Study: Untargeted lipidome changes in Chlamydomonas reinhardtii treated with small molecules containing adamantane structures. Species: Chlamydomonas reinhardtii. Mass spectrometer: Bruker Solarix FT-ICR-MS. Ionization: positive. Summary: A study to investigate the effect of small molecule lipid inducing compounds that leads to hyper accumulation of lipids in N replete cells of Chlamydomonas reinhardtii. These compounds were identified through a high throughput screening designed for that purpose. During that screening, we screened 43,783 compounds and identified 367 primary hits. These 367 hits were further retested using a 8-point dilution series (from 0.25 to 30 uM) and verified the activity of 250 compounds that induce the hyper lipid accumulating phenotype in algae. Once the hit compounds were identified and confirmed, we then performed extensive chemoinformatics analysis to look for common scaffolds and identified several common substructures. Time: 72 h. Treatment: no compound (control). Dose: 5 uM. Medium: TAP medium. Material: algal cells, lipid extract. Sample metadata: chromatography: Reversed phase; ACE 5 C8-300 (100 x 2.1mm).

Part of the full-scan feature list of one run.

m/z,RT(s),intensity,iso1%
223.377,1438,5.9e6,17
297.838,1438,4.8e6,76
223.631,1438,3.7e6,-
2002.097,1438,2.7e6,162
446.241,1438,2.6e6,-
951.468,1438,2.3e6,-
892.296,1438,2.3e6,-
297.871,1438,2.2e6,49
1784.342,1438,2.2e6,-
894.635,1438,2.0e6,-
1109.450,1438,2.0e6,82
1784.946,1439,1.2e7,-
297.831,1439,9.7e6,62
297.845,1439,7.4e6,61
894.015,1439,5.1e6,32
446.225,1439,4.9e6,-
1874.932,1439,3.8e6,48
893.015,1439,3.7e6,-
223.627,1439,3.6e6,-
447.213,1439,3.2e6,58
297.824,1439,3.0e6,-
981.500,1439,2.9e6,-
223.386,1439,2.8e6,-
489.285,1439,2.8e6,76
978.416,1439,9.0e6,77
297.852,1439,5.9e6,43
893.871,1439,5.5e6,35
489.265,1439,5.4e6,72
1870.771,1439,2.5e6,-
178.711,1439,1.9e6,-
2233.133,1440,3.9e6,138
2232.742,1440,3.4e6,-
1871.062,1440,3.2e6,142
1870.374,1440,1.9e6,-
1789.761,1441,9.9e6,46
892.356,1441,7.4e6,-
2233.168,1441,4.5e6,-
892.865,1441,3.5e6,-
1785.086,1441,2.6e6,-
568.416,1441,2.2e6,-
1111.678,1441,3.4e6,56
2235.614,1441,3.1e6,-
895.232,1441,2.7e6,-
893.235,1442,6.7e6,-
1928.069,1442,4.3e6,-
892.975,1442,2.4e6,-
978.541,1443,9.8e6,78
1554.434,1443,8.0e6,-
777.466,1445,3.6e6,153
777.863,1445,2.3e6,81
1554.717,1445,9.6e6,-
778.090,1445,3.1e6,83
749.499,1445,2.9e6,-
1646.879,1446,3.3e6,-
1556.188,1446,3.2e6,88
951.567,1446,2.3e6,96
1640.861,1447,1.1e7,118
1622.876,1447,5.1e6,94
1484.954,1447,3.4e6,-
1596.846,1447,2.7e6,122
778.470,1447,5.5e6,59
663.407,1447,5.3e6,50
1613.935,1447,2.6e6,118
680.436,1447,2.5e6,53
1649.268,1447,1.9e6,-
446.802,1448,7.8e6,71
1640.466,1448,3.1e6,121
1734.082,1448,2.5e6,-
680.463,1449,6.2e6,48
663.354,1449,2.6e6,49
840.585,1449,2.4e6,-
1485.958,1449,2.3e6,55
981.559,1449,2.1e6,-
779.093,1449,2.0e6,61
1623.499,1449,1.9e6,65
776.519,1449,7.1e6,48
1109.677,1449,6.2e6,-
1647.484,1449,6.1e6,130
1483.950,1449,3.1e6,-
1640.716,1449,2.9e6,134
939.485,1449,2.7e6,-
388.269,1449,2.4e6,-
374.294,1449,2.4e6,-
722.510,1449,2.2e6,-
978.561,1450,1.2e7,77
748.417,1450,7.7e6,52
1647.740,1450,7.5e6,132
840.631,1450,6.6e6,-
1669.038,1450,5.9e6,109
2002.974,1450,2.7e6,-
824.025,1450,2.5e6,139
824.159,1450,2.2e6,140
1410.921,1451,9.9e6,95
386.288,1451,8.4e6,40
1410.835,1451,6.1e6,-
705.509,1451,5.6e6,-
960.594,1451,5.5e6,55
1671.986,1451,3.9e6,-
575.491,1451,3.5e6,-
1763.878,1451,3.1e6,95
